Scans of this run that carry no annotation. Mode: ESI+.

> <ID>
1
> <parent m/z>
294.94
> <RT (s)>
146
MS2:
107.05 / 48
119.96 / 40
121.09 / 40
140.92 / 60
198.92 / 59
207.37 / 43
207.87 / 44
215.90 / 50
217.90 / 47
217.96 / 41
224.90 / 40
235.94 / 39
242.41 / 45
242.90 / 45
251.91 / 45
258.90 / 91
259.90 / 41
276.91 / 100

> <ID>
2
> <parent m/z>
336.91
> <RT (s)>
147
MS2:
206.88 / 36
216.91 / 31
216.94 / 31
225.89 / 35
233.90 / 34
245.87 / 50
258.90 / 70
270.42 / 33
271.38 / 35
272.89 / 72
276.91 / 100
278.91 / 39
281.89 / 34
281.91 / 38
282.40 / 34
284.93 / 33
286.91 / 45
294.93 / 35

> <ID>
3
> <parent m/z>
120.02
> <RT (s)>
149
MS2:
116.93 / 100
117.47 / 25
117.89 / 5
117.93 / 21

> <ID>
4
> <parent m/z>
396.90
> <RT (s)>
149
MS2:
233.04 / 39
239.93 / 44
262.88 / 42
281.89 / 45
300.40 / 39
301.87 / 45
312.88 / 56
318.90 / 39
323.84 / 45
334.87 / 40
338.86 / 100
338.89 / 44
342.38 / 42
358.19 / 42
359.89 / 41
377.90 / 44
378.91 / 54
379.89 / 42

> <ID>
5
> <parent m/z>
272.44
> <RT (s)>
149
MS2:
124.08 / 50
134.95 / 52
165.90 / 49
170.93 / 87
178.41 / 47
184.89 / 55
184.93 / 49
196.92 / 72
204.42 / 50
204.95 / 51
207.14 / 54
214.91 / 100
216.41 / 52
216.94 / 82
219.92 / 48
220.91 / 47
232.11 / 55
252.42 / 47

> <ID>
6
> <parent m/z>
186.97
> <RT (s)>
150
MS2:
97.96 / 66
97.99 / 77
106.97 / 84
112.96 / 39
115.97 / 68
116.47 / 62
117.94 / 52
120.95 / 96
122.94 / 39
134.94 / 55
134.98 / 70
136.94 / 43
138.96 / 50
148.94 / 50
154.97 / 43
156.98 / 100
174.99 / 42
184.97 / 53

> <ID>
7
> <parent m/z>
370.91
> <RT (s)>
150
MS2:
53.09 / 17
215.91 / 18
252.46 / 18
253.88 / 18
289.89 / 18
290.90 / 26
291.16 / 19
304.88 / 19
318.88 / 19
320.90 / 18
330.42 / 19
336.88 / 53
337.88 / 29
342.89 / 18
350.54 / 19
354.89 / 100
355.88 / 29
369.40 / 25

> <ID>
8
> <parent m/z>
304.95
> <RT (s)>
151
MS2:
105.07 / 37
162.94 / 38
175.90 / 45
185.92 / 37
199.93 / 48
204.42 / 39
206.89 / 41
212.91 / 58
216.39 / 38
220.68 / 38
226.89 / 41
227.89 / 100
237.88 / 70
245.90 / 99
246.89 / 62
257.13 / 38
263.90 / 68
288.88 / 43

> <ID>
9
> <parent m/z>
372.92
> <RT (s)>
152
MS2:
243.91 / 26
248.43 / 24
275.87 / 28
284.85 / 24
293.87 / 27
297.87 / 26
318.86 / 58
319.87 / 59
320.86 / 25
336.87 / 45
337.88 / 39
346.87 / 52
347.11 / 25
353.88 / 24
354.89 / 100
355.89 / 28
356.87 / 23
363.84 / 23

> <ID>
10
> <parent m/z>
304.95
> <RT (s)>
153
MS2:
134.94 / 25
172.91 / 30
187.91 / 32
200.99 / 29
209.87 / 52
215.89 / 30
220.41 / 25
224.89 / 25
225.90 / 28
227.88 / 50
237.88 / 48
238.42 / 30
245.89 / 100
262.96 / 26
263.90 / 44
286.91 / 32
290.90 / 25
301.41 / 26

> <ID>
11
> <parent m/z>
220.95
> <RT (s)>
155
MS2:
54.47 / 26
62.55 / 30
107.06 / 31
115.02 / 24
116.93 / 100
116.96 / 24
131.91 / 25
133.45 / 26
134.94 / 47
135.94 / 53
152.95 / 28
162.94 / 26
163.97 / 28
164.92 / 32
177.40 / 28
180.93 / 30
194.91 / 25
200.95 / 24

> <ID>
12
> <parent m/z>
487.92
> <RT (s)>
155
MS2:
223.93 / 29
244.91 / 28
289.90 / 28
321.21 / 30
324.85 / 31
332.87 / 42
333.89 / 30
352.84 / 28
368.89 / 28
392.83 / 38
393.82 / 30
410.84 / 69
411.84 / 44
412.83 / 29
415.20 / 34
421.28 / 33
428.84 / 100
446.87 / 33

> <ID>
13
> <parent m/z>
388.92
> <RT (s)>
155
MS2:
227.89 / 45
233.91 / 44
245.40 / 44
270.88 / 44
282.88 / 51
291.86 / 42
299.90 / 47
306.87 / 46
310.89 / 79
312.01 / 43
320.40 / 42
320.88 / 70
327.17 / 48
329.88 / 56
334.88 / 59
342.37 / 48
346.89 / 100
354.89 / 61

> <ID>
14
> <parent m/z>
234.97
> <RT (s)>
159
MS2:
116.93 / 32
122.93 / 18
149.91 / 25
164.93 / 27
165.93 / 17
167.18 / 19
167.91 / 31
176.43 / 17
178.92 / 21
180.92 / 27
182.92 / 28
186.92 / 18
194.91 / 25
198.93 / 100
200.93 / 38
208.93 / 63
216.94 / 52
234.95 / 52

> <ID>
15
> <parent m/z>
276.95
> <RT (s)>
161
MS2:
134.94 / 46
146.25 / 16
152.95 / 33
167.93 / 23
180.93 / 25
180.95 / 21
183.90 / 17
190.90 / 18
194.90 / 22
197.88 / 18
198.93 / 100
199.93 / 28
212.92 / 41
216.94 / 60
218.96 / 22
227.92 / 18
234.95 / 61
235.96 / 23

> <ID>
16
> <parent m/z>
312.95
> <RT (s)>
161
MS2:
158.93 / 21
190.89 / 20
216.40 / 22
226.89 / 22
232.85 / 20
234.90 / 20
236.88 / 20
237.40 / 21
248.90 / 23
250.88 / 21
258.90 / 79
260.89 / 25
276.91 / 100
279.92 / 33
286.91 / 31
288.89 / 24
294.92 / 47
295.92 / 22

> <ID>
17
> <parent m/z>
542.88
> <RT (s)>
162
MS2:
312.05 / 31
312.46 / 56
314.86 / 57
320.47 / 30
332.87 / 28
362.38 / 30
368.47 / 29
386.47 / 100
390.85 / 36
392.84 / 31
401.29 / 31
410.83 / 55
412.84 / 34
424.48 / 33
428.85 / 46
433.97 / 29
446.86 / 34
457.82 / 30

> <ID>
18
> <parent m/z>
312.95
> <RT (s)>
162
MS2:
131.14 / 24
156.90 / 39
208.81 / 22
214.92 / 22
217.40 / 21
242.92 / 22
245.88 / 23
246.90 / 21
254.87 / 31
258.90 / 100
259.89 / 27
261.88 / 20
272.88 / 23
276.91 / 87
278.40 / 20
286.89 / 20
291.91 / 20
294.92 / 44

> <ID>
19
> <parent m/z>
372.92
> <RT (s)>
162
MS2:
112.52 / 31
118.01 / 36
129.10 / 31
229.37 / 31
254.88 / 29
265.38 / 30
272.90 / 37
317.88 / 38
318.87 / 79
319.87 / 42
320.86 / 61
321.39 / 30
329.22 / 32
336.87 / 100
338.87 / 34
346.87 / 38
354.88 / 52
360.85 / 31

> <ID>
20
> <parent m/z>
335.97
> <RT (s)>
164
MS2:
98.06 / 31
181.09 / 35
197.12 / 32
200.95 / 32
211.61 / 33
213.89 / 34
235.88 / 32
242.38 / 35
254.87 / 36
258.90 / 61
261.38 / 40
262.39 / 34
274.90 / 31
276.91 / 100
277.91 / 44
279.87 / 49
290.93 / 50
309.89 / 47

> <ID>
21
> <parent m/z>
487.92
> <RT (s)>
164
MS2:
276.94 / 62
332.87 / 71
341.34 / 52
342.38 / 58
344.01 / 62
351.19 / 66
363.35 / 56
368.89 / 76
374.82 / 77
380.85 / 52
392.83 / 100
401.83 / 54
410.84 / 51
411.36 / 51
411.83 / 59
412.28 / 50
412.88 / 50
428.84 / 82

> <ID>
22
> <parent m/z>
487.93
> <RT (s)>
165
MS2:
136.06 / 40
207.51 / 36
243.85 / 32
314.86 / 40
340.82 / 33
352.87 / 32
368.88 / 46
374.70 / 32
381.78 / 31
392.83 / 66
406.58 / 38
407.85 / 35
410.85 / 79
411.85 / 58
413.81 / 35
428.85 / 100
442.49 / 36
442.84 / 33

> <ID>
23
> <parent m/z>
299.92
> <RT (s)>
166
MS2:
136.59 / 50
177.89 / 60
194.91 / 61
195.93 / 53
203.91 / 56
204.93 / 55
211.40 / 61
212.92 / 76
221.93 / 53
224.88 / 81
233.90 / 57
239.94 / 57
243.93 / 100
260.92 / 77
263.55 / 54
279.25 / 57
288.89 / 91
290.89 / 71

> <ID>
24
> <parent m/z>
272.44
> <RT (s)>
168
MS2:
55.05 / 39
178.09 / 41
188.92 / 41
188.94 / 42
190.92 / 44
198.94 / 84
206.40 / 42
212.92 / 100
214.92 / 82
216.38 / 71
216.95 / 47
233.20 / 38
234.41 / 39
234.94 / 65
237.94 / 39
240.90 / 47
247.98 / 39
261.92 / 40

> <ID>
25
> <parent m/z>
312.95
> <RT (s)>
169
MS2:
169.15 / 25
186.93 / 36
187.94 / 26
209.90 / 27
215.89 / 26
217.41 / 28
218.15 / 25
225.87 / 36
225.90 / 25
234.40 / 38
255.88 / 39
258.90 / 99
259.89 / 38
260.90 / 28
276.91 / 100
277.91 / 50
286.91 / 47
294.92 / 97

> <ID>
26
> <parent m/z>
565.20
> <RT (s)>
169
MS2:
136.06 / 100
137.06 / 57
171.01 / 41
283.90 / 42
287.49 / 45
288.96 / 41
334.86 / 38
356.84 / 41
367.15 / 49
371.90 / 41
390.53 / 52
407.86 / 49
411.83 / 48
430.37 / 37
448.45 / 46
453.73 / 49
480.80 / 50
530.73 / 37

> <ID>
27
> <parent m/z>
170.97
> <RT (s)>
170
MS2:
70.69 / 24
88.95 / 100
97.96 / 68
106.96 / 30
107.46 / 34
110.01 / 29
115.06 / 35
115.95 / 28
116.93 / 81
124.97 / 36
125.47 / 44
127.96 / 35
129.06 / 36
133.99 / 37
134.94 / 34
145.95 / 26
157.96 / 31
170.96 / 32

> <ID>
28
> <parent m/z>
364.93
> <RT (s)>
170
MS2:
129.10 / 100
211.12 / 57
212.93 / 67
235.14 / 50
253.63 / 42
255.39 / 43
260.91 / 44
271.93 / 46
282.38 / 41
285.06 / 48
293.89 / 51
294.19 / 44
294.86 / 45
295.77 / 42
301.38 / 47
305.86 / 53
305.89 / 61
310.89 / 52

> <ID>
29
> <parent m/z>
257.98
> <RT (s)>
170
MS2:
97.96 / 33
125.97 / 26
140.92 / 32
148.91 / 29
176.91 / 28
177.39 / 26
177.41 / 27
183.42 / 27
194.91 / 29
196.91 / 33
198.93 / 100
199.93 / 26
200.93 / 56
205.41 / 27
210.36 / 29
212.92 / 29
216.94 / 68
234.95 / 55

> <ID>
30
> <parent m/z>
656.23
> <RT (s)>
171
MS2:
346.86 / 30
410.11 / 36
410.60 / 30
417.12 / 32
429.36 / 29
449.83 / 29
504.70 / 33
510.92 / 35
546.87 / 32
549.23 / 30
565.27 / 34
590.84 / 30
653.19 / 100
653.25 / 40
653.69 / 64
654.18 / 52
654.68 / 30
656.23 / 34

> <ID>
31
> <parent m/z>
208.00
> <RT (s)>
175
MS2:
66.38 / 29
70.00 / 22
91.15 / 23
92.99 / 23
100.95 / 22
120.95 / 94
120.98 / 26
122.97 / 27
138.97 / 100
157.95 / 23
158.92 / 24
165.97 / 22
166.96 / 59
171.47 / 23
173.94 / 23
183.95 / 25
184.97 / 22
196.45 / 27

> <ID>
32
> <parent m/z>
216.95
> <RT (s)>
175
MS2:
129.97 / 38
140.92 / 43
146.92 / 73
152.95 / 39
157.52 / 39
158.93 / 59
161.98 / 40
166.92 / 44
173.93 / 100
176.93 / 42
179.99 / 38
180.91 / 35
182.01 / 38
182.94 / 39
183.93 / 35
194.93 / 40
198.93 / 99
200.95 / 68

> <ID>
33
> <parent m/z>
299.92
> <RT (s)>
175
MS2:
113.56 / 80
143.12 / 69
204.51 / 65
212.92 / 100
213.92 / 63
214.92 / 96
216.91 / 62
224.90 / 71
229.03 / 63
230.91 / 65
230.93 / 71
234.91 / 92
239.66 / 70
243.91 / 88
263.89 / 69
269.93 / 93
271.88 / 68
291.39 / 65

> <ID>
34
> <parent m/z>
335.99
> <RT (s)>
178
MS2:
65.52 / 33
80.45 / 28
129.10 / 66
136.08 / 41
193.06 / 31
211.15 / 29
225.89 / 29
233.91 / 30
252.11 / 28
258.18 / 30
265.87 / 59
276.91 / 100
278.90 / 32
286.15 / 29
290.91 / 59
294.93 / 45
295.91 / 35
299.93 / 52

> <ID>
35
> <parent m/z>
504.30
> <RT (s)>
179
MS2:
152.06 / 55
185.10 / 40
230.13 / 39
240.43 / 48
315.56 / 42
344.85 / 49
350.49 / 39
363.20 / 41
367.91 / 41
381.49 / 43
396.28 / 47
397.84 / 44
409.61 / 41
410.85 / 46
426.82 / 55
444.82 / 50
477.81 / 46
504.27 / 100

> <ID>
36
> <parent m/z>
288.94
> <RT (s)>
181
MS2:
98.59 / 44
116.93 / 44
146.13 / 35
165.57 / 38
177.88 / 42
192.90 / 37
198.93 / 39
215.91 / 37
218.89 / 37
218.94 / 35
227.88 / 37
230.94 / 37
237.88 / 100
245.86 / 37
249.90 / 36
250.91 / 41
258.91 / 39
272.96 / 39

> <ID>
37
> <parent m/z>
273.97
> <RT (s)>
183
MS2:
137.54 / 17
158.97 / 19
162.94 / 25
167.43 / 18
198.93 / 100
212.91 / 23
213.92 / 34
214.92 / 36
215.89 / 24
216.55 / 18
216.94 / 75
225.89 / 19
226.20 / 18
232.95 / 19
234.90 / 18
234.95 / 76
235.96 / 22
244.41 / 18

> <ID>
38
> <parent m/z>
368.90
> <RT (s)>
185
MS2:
137.09 / 50
183.52 / 50
193.96 / 49
212.92 / 54
233.06 / 61
235.38 / 50
238.86 / 56
244.89 / 78
245.55 / 50
263.89 / 83
281.91 / 57
290.90 / 56
293.87 / 100
306.43 / 57
309.87 / 53
309.89 / 51
314.85 / 67
320.90 / 55

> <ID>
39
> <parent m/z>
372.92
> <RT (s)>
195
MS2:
92.62 / 23
120.08 / 24
208.05 / 25
239.96 / 22
246.09 / 23
266.87 / 27
274.89 / 22
313.65 / 23
316.90 / 23
318.86 / 100
319.86 / 42
320.87 / 32
330.38 / 42
336.87 / 93
346.88 / 60
347.85 / 33
354.89 / 79
357.91 / 23

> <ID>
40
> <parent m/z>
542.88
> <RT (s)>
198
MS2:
152.73 / 38
246.45 / 34
264.47 / 34
312.46 / 91
339.48 / 59
349.69 / 42
368.47 / 53
377.46 / 58
386.48 / 50
386.98 / 34
392.83 / 36
395.48 / 60
424.49 / 35
428.86 / 100
433.49 / 38
442.48 / 35
444.49 / 34
448.86 / 54

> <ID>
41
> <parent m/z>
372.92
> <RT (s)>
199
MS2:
195.11 / 24
237.80 / 16
281.88 / 16
290.19 / 16
294.90 / 17
316.39 / 16
318.87 / 19
320.38 / 17
320.89 / 24
322.38 / 16
322.87 / 17
336.88 / 55
338.87 / 25
342.87 / 16
346.87 / 20
347.93 / 16
354.88 / 100
356.89 / 28

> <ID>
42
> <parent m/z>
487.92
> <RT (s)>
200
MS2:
136.08 / 34
186.15 / 46
211.11 / 34
259.41 / 33
350.87 / 51
352.91 / 36
368.87 / 68
387.63 / 34
392.83 / 69
410.85 / 100
412.86 / 40
428.85 / 84
429.86 / 61
430.87 / 44
446.87 / 69
447.87 / 59
448.86 / 43
464.86 / 39

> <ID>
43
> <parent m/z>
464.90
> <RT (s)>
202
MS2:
169.10 / 62
218.10 / 40
227.15 / 40
233.99 / 42
282.87 / 42
293.86 / 42
337.87 / 43
343.84 / 41
344.82 / 46
350.87 / 42
351.84 / 43
359.68 / 46
370.88 / 100
379.79 / 50
392.83 / 49
400.34 / 43
402.49 / 49
402.84 / 43

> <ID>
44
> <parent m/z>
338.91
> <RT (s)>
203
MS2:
120.09 / 53
190.59 / 61
195.04 / 55
230.92 / 53
242.92 / 51
243.38 / 50
250.60 / 65
256.39 / 55
260.92 / 54
263.45 / 52
265.88 / 52
272.89 / 100
276.92 / 81
282.91 / 60
291.90 / 58
312.88 / 77
323.62 / 51
329.88 / 50

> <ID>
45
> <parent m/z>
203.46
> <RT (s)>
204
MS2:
87.42 / 53
97.99 / 69
98.98 / 47
106.96 / 50
116.99 / 48
128.04 / 100
128.93 / 48
131.97 / 51
138.96 / 77
139.96 / 48
162.46 / 46
163.96 / 46
169.92 / 50
173.93 / 48
178.93 / 54
182.94 / 46
184.96 / 49
193.99 / 46

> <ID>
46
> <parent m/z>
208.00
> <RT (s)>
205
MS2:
101.45 / 44
103.93 / 45
117.94 / 39
118.96 / 39
120.95 / 100
121.94 / 39
122.97 / 41
125.93 / 41
138.96 / 81
140.91 / 41
140.97 / 39
148.95 / 71
156.98 / 61
166.96 / 51
177.03 / 42
186.93 / 53
194.90 / 71
204.91 / 54

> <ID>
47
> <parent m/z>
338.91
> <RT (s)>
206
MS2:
173.58 / 56
190.07 / 55
252.36 / 60
253.09 / 80
254.87 / 74
256.89 / 100
262.88 / 68
263.88 / 57
270.56 / 56
277.90 / 64
282.89 / 62
283.07 / 57
290.88 / 90
292.39 / 55
292.88 / 65
296.91 / 73
301.87 / 57
320.89 / 55

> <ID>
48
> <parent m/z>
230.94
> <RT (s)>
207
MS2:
113.99 / 44
118.02 / 51
124.98 / 50
156.99 / 45
164.93 / 76
165.93 / 42
166.12 / 46
168.26 / 44
172.93 / 63
182.94 / 72
183.43 / 39
186.92 / 41
190.95 / 55
191.94 / 78
195.41 / 42
197.41 / 53
212.92 / 100
224.44 / 46

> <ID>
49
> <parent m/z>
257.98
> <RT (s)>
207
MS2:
87.90 / 18
92.28 / 18
96.93 / 20
97.96 / 36
112.99 / 18
117.03 / 20
128.94 / 26
128.97 / 22
159.93 / 18
194.91 / 42
198.93 / 100
200.92 / 26
208.94 / 18
212.92 / 23
216.94 / 67
218.94 / 27
234.95 / 47
236.95 / 32

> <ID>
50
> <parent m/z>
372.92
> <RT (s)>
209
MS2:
94.07 / 30
130.64 / 29
180.95 / 34
247.87 / 29
265.86 / 31
265.88 / 29
300.73 / 33
310.08 / 31
318.86 / 42
319.86 / 35
322.20 / 29
322.38 / 29
322.90 / 33
325.10 / 39
336.88 / 71
346.87 / 89
350.87 / 29
354.88 / 100

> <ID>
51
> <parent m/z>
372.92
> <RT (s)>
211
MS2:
113.04 / 33
202.06 / 29
218.04 / 27
239.58 / 28
257.88 / 29
268.86 / 32
278.36 / 30
287.38 / 38
292.89 / 28
309.18 / 28
311.88 / 28
318.86 / 100
320.87 / 43
324.14 / 35
336.87 / 41
346.86 / 39
354.89 / 67
355.88 / 41

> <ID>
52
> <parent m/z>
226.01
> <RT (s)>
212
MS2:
103.90 / 34
116.07 / 33
120.95 / 65
130.02 / 33
134.05 / 30
137.94 / 30
143.96 / 54
155.92 / 48
160.53 / 31
160.93 / 31
166.96 / 100
176.49 / 31
182.94 / 39
184.97 / 62
185.91 / 33
186.96 / 31
191.94 / 62
200.95 / 34

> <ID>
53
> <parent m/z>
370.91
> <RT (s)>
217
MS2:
123.12 / 28
152.95 / 30
162.94 / 29
180.95 / 63
242.91 / 31
271.92 / 42
281.42 / 32
296.85 / 28
299.87 / 27
310.26 / 27
312.88 / 27
313.93 / 32
316.63 / 28
327.85 / 33
336.88 / 64
339.86 / 27
352.88 / 28
354.88 / 100

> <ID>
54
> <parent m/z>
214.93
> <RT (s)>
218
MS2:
102.02 / 32
115.96 / 35
116.93 / 47
121.03 / 31
125.98 / 35
133.98 / 32
134.99 / 33
139.75 / 31
141.05 / 32
142.99 / 35
155.92 / 100
164.92 / 31
173.93 / 38
174.93 / 36
178.94 / 37
180.92 / 31
182.93 / 31
198.00 / 41

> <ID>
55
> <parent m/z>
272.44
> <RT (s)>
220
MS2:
80.27 / 35
145.07 / 36
151.11 / 33
158.93 / 47
198.93 / 43
203.92 / 34
214.92 / 46
216.80 / 39
216.94 / 44
220.39 / 34
221.92 / 57
222.94 / 32
234.95 / 100
240.90 / 35
249.89 / 38
251.91 / 55
260.91 / 37
270.41 / 34

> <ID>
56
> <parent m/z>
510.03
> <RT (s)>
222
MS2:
51.55 / 12
116.07 / 14
120.07 / 15
143.12 / 10
161.11 / 11
171.12 / 17
229.15 / 18
283.18 / 11
284.20 / 100
285.20 / 16
339.84 / 12
341.86 / 10
392.12 / 10
397.28 / 35
397.90 / 11
436.17 / 11
440.85 / 10
472.46 / 10

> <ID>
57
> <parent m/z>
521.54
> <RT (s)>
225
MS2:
54.00 / 41
157.09 / 34
161.10 / 39
229.12 / 35
291.87 / 35
368.95 / 38
385.19 / 44
386.84 / 34
395.97 / 44
419.93 / 35
442.49 / 86
444.97 / 36
451.50 / 100
465.69 / 35
480.49 / 38
490.47 / 37
498.49 / 92
508.51 / 38

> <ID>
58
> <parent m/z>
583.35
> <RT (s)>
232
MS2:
211.18 / 53
229.10 / 57
259.14 / 56
390.25 / 51
431.19 / 55
446.89 / 100
450.10 / 55
451.75 / 52
455.01 / 59
469.31 / 51
469.80 / 69
470.78 / 53
514.06 / 71
530.31 / 58
553.75 / 58
570.23 / 56
581.29 / 56
583.35 / 52

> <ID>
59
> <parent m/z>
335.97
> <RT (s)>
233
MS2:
109.10 / 38
140.96 / 38
169.15 / 37
215.89 / 40
229.11 / 38
238.87 / 56
258.90 / 87
259.90 / 52
261.89 / 38
264.07 / 37
272.89 / 53
276.91 / 100
277.88 / 42
290.90 / 49
294.92 / 43
295.89 / 38
295.92 / 48
311.92 / 40

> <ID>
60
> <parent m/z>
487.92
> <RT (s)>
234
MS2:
202.06 / 27
214.18 / 26
246.08 / 24
294.41 / 30
364.19 / 24
368.87 / 24
381.93 / 25
388.51 / 24
410.84 / 78
411.85 / 32
412.30 / 25
425.82 / 24
428.86 / 100
429.84 / 41
439.72 / 26
446.86 / 64
448.86 / 29
464.87 / 34

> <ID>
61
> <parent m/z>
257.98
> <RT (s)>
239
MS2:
49.38 / 21
133.98 / 22
137.93 / 23
140.92 / 54
158.93 / 31
172.89 / 21
181.04 / 22
186.42 / 29
192.06 / 23
194.90 / 26
195.07 / 21
198.93 / 100
200.92 / 25
212.92 / 32
216.95 / 56
217.93 / 21
218.94 / 24
234.94 / 44

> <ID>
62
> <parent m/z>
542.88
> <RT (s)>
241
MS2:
139.01 / 39
250.26 / 33
312.46 / 57
332.86 / 41
339.47 / 79
350.87 / 49
368.48 / 48
377.49 / 37
389.10 / 34
392.83 / 41
395.49 / 61
410.14 / 39
417.66 / 35
424.48 / 38
446.86 / 37
451.50 / 100
451.98 / 47
453.50 / 35

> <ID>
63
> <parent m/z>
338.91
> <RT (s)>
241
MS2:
189.96 / 43
203.92 / 41
206.73 / 42
229.12 / 42
230.86 / 40
235.41 / 45
253.36 / 41
262.93 / 45
270.89 / 46
271.89 / 40
279.92 / 40
284.89 / 73
290.90 / 100
291.38 / 41
291.89 / 66
300.92 / 43
310.62 / 41
321.39 / 44

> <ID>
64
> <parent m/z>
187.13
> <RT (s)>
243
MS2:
97.96 / 66
98.46 / 42
98.98 / 49
99.00 / 42
101.61 / 43
107.47 / 53
107.96 / 46
116.47 / 45
120.95 / 100
125.97 / 56
126.98 / 45
134.10 / 42
136.46 / 45
139.95 / 45
151.04 / 44
162.01 / 64
163.99 / 47
164.47 / 47

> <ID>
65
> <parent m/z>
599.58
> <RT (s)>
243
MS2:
68.59 / 17
105.10 / 16
212.09 / 16
302.15 / 18
305.14 / 16
324.24 / 16
328.17 / 16
329.36 / 19
410.83 / 17
412.82 / 19
416.31 / 18
427.65 / 16
466.76 / 16
487.42 / 25
502.69 / 18
526.98 / 17
561.21 / 16
599.54 / 100

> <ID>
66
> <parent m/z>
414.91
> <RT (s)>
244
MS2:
105.07 / 63
108.06 / 68
117.07 / 64
159.00 / 60
165.04 / 59
198.07 / 71
210.08 / 60
270.88 / 61
284.89 / 60
299.76 / 68
300.93 / 70
313.35 / 61
321.87 / 63
326.39 / 61
327.32 / 100
329.14 / 62
348.83 / 62
364.86 / 76

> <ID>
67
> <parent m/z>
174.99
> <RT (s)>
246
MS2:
88.95 / 24
95.70 / 27
97.96 / 48
111.08 / 25
116.93 / 100
118.45 / 28
120.95 / 38
122.95 / 25
124.97 / 24
125.99 / 31
127.93 / 45
133.09 / 25
133.98 / 38
134.94 / 24
137.00 / 26
138.96 / 79
147.44 / 27
174.98 / 42

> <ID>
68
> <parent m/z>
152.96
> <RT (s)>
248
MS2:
49.28 / 39
49.72 / 30
58.93 / 43
80.71 / 28
89.48 / 28
97.05 / 32
98.46 / 36
102.96 / 22
106.13 / 24
109.08 / 38
110.08 / 35
116.93 / 100
117.93 / 61
118.93 / 38
118.96 / 31
133.06 / 44
134.94 / 52
146.97 / 42

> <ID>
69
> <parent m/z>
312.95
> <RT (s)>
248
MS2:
140.92 / 18
195.40 / 16
217.90 / 14
224.89 / 15
225.90 / 14
252.84 / 16
253.41 / 15
258.90 / 100
259.91 / 20
269.91 / 17
276.42 / 14
276.91 / 75
276.94 / 29
277.91 / 17
278.91 / 17
286.91 / 28
291.88 / 15
294.92 / 15

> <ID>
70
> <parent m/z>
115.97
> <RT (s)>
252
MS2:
90.26 / 100
98.14 / 38
103.95 / 86

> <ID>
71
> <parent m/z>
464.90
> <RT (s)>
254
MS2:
70.68 / 63
120.08 / 60
132.12 / 49
154.10 / 49
157.04 / 52
211.04 / 49
249.02 / 50
255.56 / 62
260.49 / 48
301.41 / 48
320.89 / 56
338.80 / 68
351.88 / 50
370.89 / 56
372.34 / 55
374.14 / 51
386.31 / 49
392.83 / 100

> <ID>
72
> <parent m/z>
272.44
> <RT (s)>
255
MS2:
50.32 / 33
88.69 / 29
98.27 / 32
140.92 / 28
149.10 / 27
161.50 / 30
168.42 / 32
183.95 / 33
198.93 / 37
203.91 / 30
204.90 / 28
214.90 / 29
216.89 / 30
216.94 / 48
220.05 / 29
224.89 / 45
234.96 / 100
252.93 / 31

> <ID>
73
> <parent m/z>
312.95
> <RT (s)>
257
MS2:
82.51 / 31
124.96 / 25
129.52 / 27
129.65 / 27
139.53 / 28
194.91 / 40
215.89 / 25
216.91 / 29
236.87 / 43
243.08 / 27
252.91 / 27
258.90 / 98
260.85 / 26
276.91 / 100
277.91 / 51
286.90 / 39
290.90 / 26
294.92 / 35

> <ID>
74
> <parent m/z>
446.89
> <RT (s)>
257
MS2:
121.08 / 54
127.04 / 55
173.55 / 58
236.91 / 53
246.43 / 65
289.56 / 61
293.86 / 54
302.89 / 53
305.83 / 55
307.87 / 53
318.51 / 65
339.91 / 55
354.33 / 56
392.85 / 61
398.84 / 61
403.16 / 56
410.87 / 100
437.84 / 63

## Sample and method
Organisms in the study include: Acropora yongei, Pocillopora damicornis, Bryopsis, Halimeda
Acquired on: maXis
Method: maXis instrument
Data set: coral-algae laboratory interaction experiments
Repository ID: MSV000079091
